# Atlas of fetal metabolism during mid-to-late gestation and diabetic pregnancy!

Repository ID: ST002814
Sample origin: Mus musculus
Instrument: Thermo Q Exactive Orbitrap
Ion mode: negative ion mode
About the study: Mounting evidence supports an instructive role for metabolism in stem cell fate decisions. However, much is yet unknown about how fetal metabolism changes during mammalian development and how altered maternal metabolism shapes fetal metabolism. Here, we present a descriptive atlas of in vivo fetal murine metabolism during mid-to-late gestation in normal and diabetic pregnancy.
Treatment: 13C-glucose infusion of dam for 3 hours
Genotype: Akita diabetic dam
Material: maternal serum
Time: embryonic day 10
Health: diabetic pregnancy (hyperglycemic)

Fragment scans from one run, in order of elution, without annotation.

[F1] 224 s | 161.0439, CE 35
Main peaks, > 25 % at m/z 147.043 / 72.007.
Other peaks, ≤ 25 % at m/z 80.963 / 119.048 / 100.038 / 136.006 / 96.964 / 79.956.

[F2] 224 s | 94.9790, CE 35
Main peaks, > 25 % at m/z 76.968 / 94.979.

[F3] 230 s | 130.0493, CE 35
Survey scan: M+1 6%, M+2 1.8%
Main peaks, > 25 % at m/z 115.919 / 88.038 / 96.052 / 90.045 / 113.888 / 84.019.
Other peaks, ≤ 25 % at m/z 58.926.

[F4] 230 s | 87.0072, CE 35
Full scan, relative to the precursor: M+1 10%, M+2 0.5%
Main peaks, > 25 % at m/z 87.007.
Other peaks, ≤ 25 % at m/z 59.012 / 59.983 / 50.066.

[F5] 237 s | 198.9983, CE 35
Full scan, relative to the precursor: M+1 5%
Main peaks, > 25 % at m/z 128.995 / 68.994.
Other peaks, ≤ 25 % at m/z 58.992 / 146.986 / 124.006 / 96.958 / 125.000 / 181.133 / 78.958 / 153.004.

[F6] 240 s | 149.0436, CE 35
Main peaks, > 25 % at m/z 63.961 / 59.012 / 75.007 / 78.957 / 89.023 / 66.027 / 58.028 / 149.044 / 55.909 / 71.105.

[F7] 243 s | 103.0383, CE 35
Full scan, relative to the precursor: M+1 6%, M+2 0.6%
Main peaks, > 25 % at m/z 59.012.
Other peaks, ≤ 25 % at m/z 103.038 / 73.028.

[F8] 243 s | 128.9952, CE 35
Main peaks, > 25 % at m/z 128.995 / 58.992 / 68.994 / 88.039.
Other peaks, ≤ 25 % at m/z 85.028 / 58.028 / 67.017 / 85.064 / 101.022 / 101.071.

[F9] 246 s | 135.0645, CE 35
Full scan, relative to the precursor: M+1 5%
Main peaks, > 25 % at m/z 87.044.
Other peaks, ≤ 25 % at m/z 85.028 / 135.065 / 69.033 / 71.012 / 55.017 / 109.940 / 88.047 / 87.023 / 103.038.

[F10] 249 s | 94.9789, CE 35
Main peaks, > 25 % at m/z 76.968 / 94.979.

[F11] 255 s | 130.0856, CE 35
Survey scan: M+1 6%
Main peaks, > 25 % at m/z 130.086.
Other peaks, ≤ 25 % at m/z 88.039 / 58.028 / 84.080 / 87.043.

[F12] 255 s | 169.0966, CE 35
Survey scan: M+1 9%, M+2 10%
Main peaks, > 25 % at m/z 169.097.
Other peaks, ≤ 25 % at m/z 125.095 / 71.012 / 130.085 / 142.122 / 99.043 / 81.951 / 115.853 / 144.989 / 63.054.

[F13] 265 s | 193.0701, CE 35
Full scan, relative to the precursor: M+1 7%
Main peaks, > 25 % at m/z 101.023 / 71.012 / 85.028 / 59.012 / 118.029 / 83.012.
Other peaks, ≤ 25 % at m/z 73.028 / 113.023 / 72.992 / 89.023.

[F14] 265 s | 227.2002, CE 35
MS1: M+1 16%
Main peaks, > 25 % at m/z 227.200.
Other peaks, ≤ 25 % at m/z 139.111 / 93.044 / 130.086 / 94.047 / 152.000 / 73.028 / 59.012 / 111.018 / 110.035.

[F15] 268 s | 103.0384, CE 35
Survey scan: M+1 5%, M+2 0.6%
Main peaks, > 25 % at m/z 73.028 / 59.012 / 103.038.
Other peaks, ≤ 25 % at m/z 59.024.

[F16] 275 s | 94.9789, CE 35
Main peaks, > 25 % at m/z 76.968 / 94.979.

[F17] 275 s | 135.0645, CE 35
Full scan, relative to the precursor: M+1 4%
Main peaks, > 25 % at m/z 87.044.
Other peaks, ≤ 25 % at m/z 85.028 / 135.065 / 69.033 / 71.012 / 94.979 / 55.017 / 92.024 / 109.941 / 75.007.

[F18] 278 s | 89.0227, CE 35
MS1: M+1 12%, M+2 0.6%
Main peaks, > 25 % at m/z 89.023.
Other peaks, ≤ 25 % at m/z 71.012 / 87.007.

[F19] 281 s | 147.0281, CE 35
Main peaks, > 25 % at m/z 61.987.
Other peaks, ≤ 25 % at m/z 85.028 / 72.991 / 84.044 / 147.028 / 87.007 / 100.039 / 59.012.

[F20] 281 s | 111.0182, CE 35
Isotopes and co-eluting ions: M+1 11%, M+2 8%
Main peaks, > 25 % at m/z 68.994.
Other peaks, ≤ 25 % at m/z 96.008 / 85.028 / 53.897 / 66.971 / 54.064 / 57.937.

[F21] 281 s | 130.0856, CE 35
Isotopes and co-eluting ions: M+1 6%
Main peaks, > 25 % at m/z 130.086.
Other peaks, ≤ 25 % at m/z 130.043 / 130.123 / 130.052 / 130.132.

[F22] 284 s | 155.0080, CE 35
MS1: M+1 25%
Main peaks, > 25 % at m/z 111.018.
Other peaks, ≤ 25 % at m/z 112.022.

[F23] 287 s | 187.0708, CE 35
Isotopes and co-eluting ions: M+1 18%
Main peaks, > 25 % at m/z 125.070 / 145.060 / 127.050 / 58.028 / 187.071.
Other peaks, ≤ 25 % at m/z 169.060 / 128.033 / 101.070 / 143.081 / 115.019.

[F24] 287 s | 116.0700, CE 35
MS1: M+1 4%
Main peaks, > 25 % at m/z 74.023 / 59.984.
Other peaks, ≤ 25 % at m/z 116.070 / 60.992 / 72.044 / 86.023 / 73.028 / 72.968.

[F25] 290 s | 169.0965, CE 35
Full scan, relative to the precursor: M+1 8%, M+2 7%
Main peaks, > 25 % at m/z 169.097.
Other peaks, ≤ 25 % at m/z 130.085 / 71.012 / 125.095 / 127.049 / 99.044 / 167.081 / 82.028 / 111.959 / 88.090.

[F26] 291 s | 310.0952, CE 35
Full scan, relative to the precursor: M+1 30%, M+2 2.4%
Main peaks, > 25 % at m/z 110.060 / 190.053 / 122.059 / 89.023.
Other peaks, ≤ 25 % at m/z 71.012 / 59.012 / 140.070 / 148.042 / 85.028 / 83.049.

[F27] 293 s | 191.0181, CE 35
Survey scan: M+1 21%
Main peaks, > 25 % at m/z 111.007 / 87.007 / 85.028.
Other peaks, ≤ 25 % at m/z 112.011 / 129.018 / 61.987 / 191.019 / 57.033 / 88.011 / 128.081.

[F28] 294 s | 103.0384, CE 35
Main peaks, > 25 % at m/z 59.024 / 59.012 / 73.028.
Other peaks, ≤ 25 % at m/z 103.038 / 57.033 / 60.007 / 60.027.

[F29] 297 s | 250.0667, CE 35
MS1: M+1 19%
Main peaks, > 25 % at m/z 61.987 / 187.071 / 166.053.
Other peaks, ≤ 25 % at m/z 145.060 / 125.070 / 127.050 / 169.060.

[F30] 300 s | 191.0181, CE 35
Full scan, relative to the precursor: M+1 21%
Main peaks, > 25 % at m/z 75.007 / 113.014 / 101.023 / 71.012 / 59.012.
Other peaks, ≤ 25 % at m/z 85.028 / 112.011 / 73.028 / 87.007 / 83.012.

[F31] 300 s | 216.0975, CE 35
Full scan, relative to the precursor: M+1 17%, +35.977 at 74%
Main peaks, > 25 % at m/z 146.059.
Other peaks, ≤ 25 % at m/z 118.064 / 175.099 / 144.044 / 131.036 / 135.035 / 113.136.

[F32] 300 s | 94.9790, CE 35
Main peaks, > 25 % at m/z 76.968 / 94.979.

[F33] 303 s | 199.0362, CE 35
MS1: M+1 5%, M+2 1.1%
Main peaks, > 25 % at m/z 62.963 / 199.036 / 80.973.
Other peaks, ≤ 25 % at m/z 128.995 / 68.994 / 58.992.

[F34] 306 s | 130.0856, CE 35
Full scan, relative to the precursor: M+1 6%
Main peaks, > 25 % at m/z 130.086.
Other peaks, ≤ 25 % at m/z 112.039.

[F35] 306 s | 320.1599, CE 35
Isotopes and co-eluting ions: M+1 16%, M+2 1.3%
Main peaks, > 25 % at m/z 203.081 / 116.049.
Other peaks, ≤ 25 % at m/z 159.091 / 142.064 / 72.008 / 74.023 / 146.045.

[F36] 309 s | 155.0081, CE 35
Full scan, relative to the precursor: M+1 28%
Main peaks, > 25 % at m/z 111.018.
Other peaks, ≤ 25 % at m/z 112.022 / 109.039 / 137.034 / 110.987.

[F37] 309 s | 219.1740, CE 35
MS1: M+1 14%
Main peaks, > 25 % at m/z 219.174.
Other peaks, ≤ 25 % at m/z 219.085 / 219.136 / 219.250 / 219.274.

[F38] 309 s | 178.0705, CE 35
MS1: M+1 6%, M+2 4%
Main peaks, > 25 % at m/z 60.992.
Other peaks, ≤ 25 % at m/z 116.070.

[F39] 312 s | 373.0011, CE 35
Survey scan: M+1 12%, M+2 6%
Main peaks, > 25 % at m/z 199.036.
Other peaks, ≤ 25 % at m/z 62.963 / 80.973.

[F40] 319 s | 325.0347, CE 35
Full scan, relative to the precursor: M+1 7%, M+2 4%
Main peaks, > 25 % at m/z 124.990.
Other peaks, ≤ 25 % at m/z 79.956.

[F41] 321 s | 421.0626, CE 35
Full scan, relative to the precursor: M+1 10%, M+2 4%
Main peaks, > 25 % at m/z 199.036.
Other peaks, ≤ 25 % at m/z 62.963 / 80.973.

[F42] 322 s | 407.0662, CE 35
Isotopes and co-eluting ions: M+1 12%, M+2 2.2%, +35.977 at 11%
Main peaks, > 25 % at m/z 343.096 / 199.036 / 62.963.
Other peaks, ≤ 25 % at m/z 325.085 / 389.056 / 80.973 / 270.994 / 207.022 / 151.014 / 225.033.

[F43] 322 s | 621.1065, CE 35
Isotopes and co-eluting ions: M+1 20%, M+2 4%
Main peaks, > 25 % at m/z 199.036.
Other peaks, ≤ 25 % at m/z 62.962 / 421.064.

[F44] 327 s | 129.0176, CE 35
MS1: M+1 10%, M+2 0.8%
Main peaks, > 25 % at m/z 58.992 / 67.017 / 68.994 / 57.033 / 85.028.
Other peaks, ≤ 25 % at m/z 129.017 / 83.012 / 68.021 / 71.012 / 55.017.

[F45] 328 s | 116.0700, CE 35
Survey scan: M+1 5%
Main peaks, > 25 % at m/z 116.070.
Other peaks, ≤ 25 % at m/z 60.992 / 73.028 / 61.055.

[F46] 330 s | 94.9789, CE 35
Main peaks, > 25 % at m/z 76.968 / 94.979.

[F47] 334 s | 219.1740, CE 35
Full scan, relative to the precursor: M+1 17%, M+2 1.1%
Main peaks, > 25 % at m/z 219.174.
Other peaks, ≤ 25 % at m/z 144.044.

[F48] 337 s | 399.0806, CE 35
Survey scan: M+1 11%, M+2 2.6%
Main peaks, > 25 % at m/z 199.036.
Other peaks, ≤ 25 % at m/z 62.963 / 80.973.

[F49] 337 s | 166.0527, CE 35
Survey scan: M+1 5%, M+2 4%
Main peaks, > 25 % at m/z 166.053 / 79.956.
Other peaks, ≤ 25 % at m/z 68.994 / 80.964.

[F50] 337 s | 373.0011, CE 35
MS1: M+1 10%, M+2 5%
Main peaks, > 25 % at m/z 199.036.
Other peaks, ≤ 25 % at m/z 62.963 / 80.973 / 198.952 / 129.018.

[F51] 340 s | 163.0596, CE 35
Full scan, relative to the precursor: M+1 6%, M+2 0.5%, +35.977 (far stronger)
Main peaks, > 25 % at m/z 101.023 / 163.060 / 113.023 / 71.012.
Other peaks, ≤ 25 % at m/z 85.028 / 83.012 / 73.028 / 131.033 / 59.012 / 89.023.

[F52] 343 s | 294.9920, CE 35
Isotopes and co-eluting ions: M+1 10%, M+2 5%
Main peaks, > 25 % at m/z 111.007 / 155.014 / 138.986 / 232.992 / 120.975 / 188.985.
Other peaks, ≤ 25 % at m/z 129.018 / 83.012 / 144.995 / 189.001.

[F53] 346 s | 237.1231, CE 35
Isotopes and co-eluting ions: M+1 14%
Main peaks, > 25 % at m/z 237.123 / 166.052.
Other peaks, ≤ 25 % at m/z 193.133 / 61.987 / 118.929 / 136.940 / 80.973 / 188.970 / 148.999 / 87.044.

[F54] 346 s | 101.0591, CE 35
Main peaks, > 25 % at m/z 56.994 / 101.059 / 60.992.
Other peaks, ≤ 25 % at m/z 99.041 / 73.028 / 61.987.

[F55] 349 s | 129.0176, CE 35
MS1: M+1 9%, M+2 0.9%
Main peaks, > 25 % at m/z 88.039.
Other peaks, ≤ 25 % at m/z 89.042 / 59.012 / 87.044 / 88.060 / 70.028.

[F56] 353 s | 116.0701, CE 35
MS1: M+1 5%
Main peaks, > 25 % at m/z 116.070.
Other peaks, ≤ 25 % at m/z 60.991 / 73.028 / 72.968 / 98.023 / 72.044 / 71.032 / 55.970.

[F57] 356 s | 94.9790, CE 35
Main peaks, > 25 % at m/z 76.968 / 94.979.

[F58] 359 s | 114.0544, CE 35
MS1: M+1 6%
Main peaks, > 25 % at m/z 114.054.
Other peaks, ≤ 25 % at m/z 71.012 / 66.033 / 86.023.

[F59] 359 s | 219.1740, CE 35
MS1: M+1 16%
Main peaks, > 25 % at m/z 219.174.
Other peaks, ≤ 25 % at m/z 60.992 / 114.054.

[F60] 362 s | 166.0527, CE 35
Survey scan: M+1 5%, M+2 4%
Main peaks, > 25 % at m/z 166.053 / 79.956.
Other peaks, ≤ 25 % at m/z 68.994 / 80.964 / 122.966.

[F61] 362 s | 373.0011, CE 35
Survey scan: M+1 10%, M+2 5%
Main peaks, > 25 % at m/z 199.036.
Other peaks, ≤ 25 % at m/z 62.963 / 198.954 / 129.018 / 80.973 / 199.067 / 180.065 / 169.096.

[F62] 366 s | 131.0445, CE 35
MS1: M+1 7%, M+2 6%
Main peaks, > 25 % at m/z 115.919 / 90.046 / 88.039 / 115.021 / 89.042 / 71.012 / 87.043.

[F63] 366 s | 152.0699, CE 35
Main peaks, > 25 % at m/z 78.957 / 72.016 / 122.036 / 90.026 / 89.023 / 80.963.
Other peaks, ≤ 25 % at m/z 71.012 / 59.012 / 102.027 / 88.039.

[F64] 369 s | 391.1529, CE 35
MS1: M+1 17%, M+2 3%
Main peaks, > 25 % at m/z 180.065.
Other peaks, ≤ 25 % at m/z 166.053 / 163.038 / 196.063 / 119.048 / 202.047 / 72.007 / 93.033.

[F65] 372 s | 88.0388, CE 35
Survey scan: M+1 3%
Main peaks, > 25 % at m/z 88.039.
Other peaks, ≤ 25 % at m/z 59.012 / 71.012 / 60.721 / 57.500 / 77.824 / 57.136 / 70.721 / 59.387.

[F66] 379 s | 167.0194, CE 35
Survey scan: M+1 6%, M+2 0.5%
Main peaks, > 25 % at m/z 167.019 / 124.013.
Other peaks, ≤ 25 % at m/z 96.019 / 68.994 / 142.024 / 69.008 / 79.956 / 97.003.

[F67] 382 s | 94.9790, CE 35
Main peaks, > 25 % at m/z 76.968 / 94.979.

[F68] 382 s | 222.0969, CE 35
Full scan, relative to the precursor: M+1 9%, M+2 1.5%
Main peaks, > 25 % at m/z 60.992 / 73.028 / 101.023.
Other peaks, ≤ 25 % at m/z 71.012 / 130.049 / 59.012 / 57.033 / 59.984 / 87.007 / 166.053.

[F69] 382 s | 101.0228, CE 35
Main peaks, > 25 % at m/z 56.994 / 60.992.
Other peaks, ≤ 25 % at m/z 71.012 / 99.041 / 73.028 / 101.023.

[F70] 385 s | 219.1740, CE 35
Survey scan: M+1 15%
Main peaks, > 25 % at m/z 219.174.
Other peaks, ≤ 25 % at m/z 60.992 / 149.000 / 99.044.

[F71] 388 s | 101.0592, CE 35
Main peaks, > 25 % at m/z 56.994 / 101.059 / 60.992.
Other peaks, ≤ 25 % at m/z 99.041 / 73.028.

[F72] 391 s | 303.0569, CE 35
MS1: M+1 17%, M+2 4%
Main peaks, > 25 % at m/z 167.019.
Other peaks, ≤ 25 % at m/z 124.014.

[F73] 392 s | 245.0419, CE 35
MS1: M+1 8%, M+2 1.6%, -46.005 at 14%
Main peaks, > 25 % at m/z 152.994 / 245.042 / 171.005 / 78.957.
Other peaks, ≤ 25 % at m/z 128.034 / 60.992 / 116.070 / 165.039 / 96.968 / 101.023.

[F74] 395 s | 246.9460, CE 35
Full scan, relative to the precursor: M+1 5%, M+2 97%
Main peaks, > 25 % at m/z 167.019.
Other peaks, ≤ 25 % at m/z 78.917 / 124.013.

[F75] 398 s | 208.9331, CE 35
Main peaks, > 25 % at m/z 173.092 / 92.926 / 154.946 / 172.956 / 72.992 / 135.028 / 87.007.
Other peaks, ≤ 25 % at m/z 78.917 / 75.007 / 101.023.

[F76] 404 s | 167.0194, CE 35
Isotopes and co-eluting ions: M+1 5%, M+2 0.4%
Main peaks, > 25 % at m/z 167.019 / 124.014.
Other peaks, ≤ 25 % at m/z 96.019 / 69.008 / 97.003 / 125.017.

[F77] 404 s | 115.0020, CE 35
Main peaks, > 25 % at m/z 71.012.
Other peaks, ≤ 25 % at m/z 78.917 / 71.049 / 115.002 / 68.994.

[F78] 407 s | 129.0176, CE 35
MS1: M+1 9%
Main peaks, > 25 % at m/z 58.992 / 68.994 / 85.028 / 67.017.
Other peaks, ≤ 25 % at m/z 57.033 / 129.017 / 68.049 / 92.926 / 73.028 / 83.013.

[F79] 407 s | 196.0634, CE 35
Main peaks, > 25 % at m/z 138.874 / 75.007 / 196.064 / 78.917 / 76.011 / 178.043 / 136.876.
Other peaks, ≤ 25 % at m/z 130.021 / 160.841 / 92.926.

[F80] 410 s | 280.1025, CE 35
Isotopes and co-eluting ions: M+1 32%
Main peaks, > 25 % at m/z 160.060 / 72.007 / 116.034.
Other peaks, ≤ 25 % at m/z 98.060 / 128.033 / 84.044 / 128.070 / 112.039 / 89.023 / 96.044.

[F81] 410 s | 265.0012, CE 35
Main peaks, > 25 % at m/z 78.917.
Other peaks, ≤ 25 % at m/z 80.915.

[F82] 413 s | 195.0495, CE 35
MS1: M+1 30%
Main peaks, > 25 % at m/z 75.007 / 195.049 / 177.039.
Other peaks, ≤ 25 % at m/z 129.018 / 89.023 / 59.012 / 87.007 / 71.012 / 72.992 / 85.028.

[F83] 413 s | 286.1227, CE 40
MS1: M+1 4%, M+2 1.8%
Main peaks, > 25 % at m/z 72.007 / 162.067 / 118.041 / 130.049 / 100.066.
Other peaks, ≤ 25 % at m/z 68.049 / 131.044 / 87.054 / 61.019 / 131.080.

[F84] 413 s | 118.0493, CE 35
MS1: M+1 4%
Main peaks, > 25 % at m/z 74.023 / 72.008 / 118.049.
Other peaks, ≤ 25 % at m/z 59.012 / 89.041 / 71.012.

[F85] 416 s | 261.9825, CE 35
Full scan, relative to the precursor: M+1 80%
Main peaks, > 25 % at m/z 80.915 / 78.917.

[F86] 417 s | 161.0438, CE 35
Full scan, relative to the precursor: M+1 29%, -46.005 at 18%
Main peaks, > 25 % at m/z 103.002 / 71.012 / 73.019 / 87.034 / 59.012 / 115.030 / 86.031.
Other peaks, ≤ 25 % at m/z 101.023 / 97.019 / 96.964.

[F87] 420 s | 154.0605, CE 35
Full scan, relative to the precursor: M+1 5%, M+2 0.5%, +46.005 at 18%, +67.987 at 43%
Main peaks, > 25 % at m/z 154.061 / 93.044 / 137.034.
Other peaks, ≤ 25 % at m/z 110.071 / 72.008 / 108.055 / 136.050 / 81.044 / 80.036 / 109.039.

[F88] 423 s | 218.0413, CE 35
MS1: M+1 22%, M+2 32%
Main peaks, > 25 % at m/z 163.065 / 64.657 / 83.475 / 52.633.

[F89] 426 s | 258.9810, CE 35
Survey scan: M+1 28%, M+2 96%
Main peaks, > 25 % at m/z 78.917.

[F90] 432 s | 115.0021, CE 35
Main peaks, > 25 % at m/z 87.035 / 86.031 / 71.012.
Other peaks, ≤ 25 % at m/z 58.036 / 88.038 / 86.027 / 59.040 / 97.019 / 85.023 / 72.016.

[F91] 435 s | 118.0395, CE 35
Main peaks, > 25 % at m/z 89.041 / 59.012 / 71.012 / 60.043.
Other peaks, ≤ 25 % at m/z 88.033 / 72.991 / 74.023 / 118.040 / 58.028 / 72.008.

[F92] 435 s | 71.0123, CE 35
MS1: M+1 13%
Main peaks, > 25 % at m/z 71.012.
Other peaks, ≤ 25 % at m/z 60.068 / 64.082 / 53.369.

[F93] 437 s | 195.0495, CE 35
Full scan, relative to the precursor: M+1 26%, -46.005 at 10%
Main peaks, > 25 % at m/z 75.007 / 195.049 / 129.018 / 177.039.
Other peaks, ≤ 25 % at m/z 89.023 / 59.012 / 71.012 / 87.007 / 99.007 / 72.992.

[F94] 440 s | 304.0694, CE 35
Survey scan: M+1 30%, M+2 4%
Main peaks, > 25 % at m/z 124.006.
Other peaks, ≤ 25 % at m/z 79.956.

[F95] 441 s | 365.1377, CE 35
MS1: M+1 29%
Main peaks, > 25 % at m/z 89.023 / 92.033 / 61.019 / 71.012 / 74.022 / 59.012 / 101.023 / 123.047 / 105.036 / 113.023.

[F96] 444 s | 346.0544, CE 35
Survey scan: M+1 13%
Main peaks, > 25 % at m/z 78.957 / 96.968.
Other peaks, ≤ 25 % at m/z 134.045 / 150.979 / 346.054 / 211.000 / 138.979.

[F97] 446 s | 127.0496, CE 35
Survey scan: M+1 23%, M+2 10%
Main peaks, > 25 % at m/z 88.039.
Other peaks, ≤ 25 % at m/z 58.992 / 68.994 / 88.060.

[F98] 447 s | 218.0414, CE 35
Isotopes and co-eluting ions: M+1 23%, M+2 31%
Main peaks, > 25 % at m/z 124.006 / 155.127 / 63.042 / 74.958.

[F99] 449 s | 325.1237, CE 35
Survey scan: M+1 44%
Main peaks, > 25 % at m/z 145.060.
Other peaks, ≤ 25 % at m/z 127.050 / 128.034 / 125.034 / 109.039.

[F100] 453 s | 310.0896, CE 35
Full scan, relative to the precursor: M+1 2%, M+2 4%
Main peaks, > 25 % at m/z 124.006.
Other peaks, ≤ 25 % at m/z 79.956.
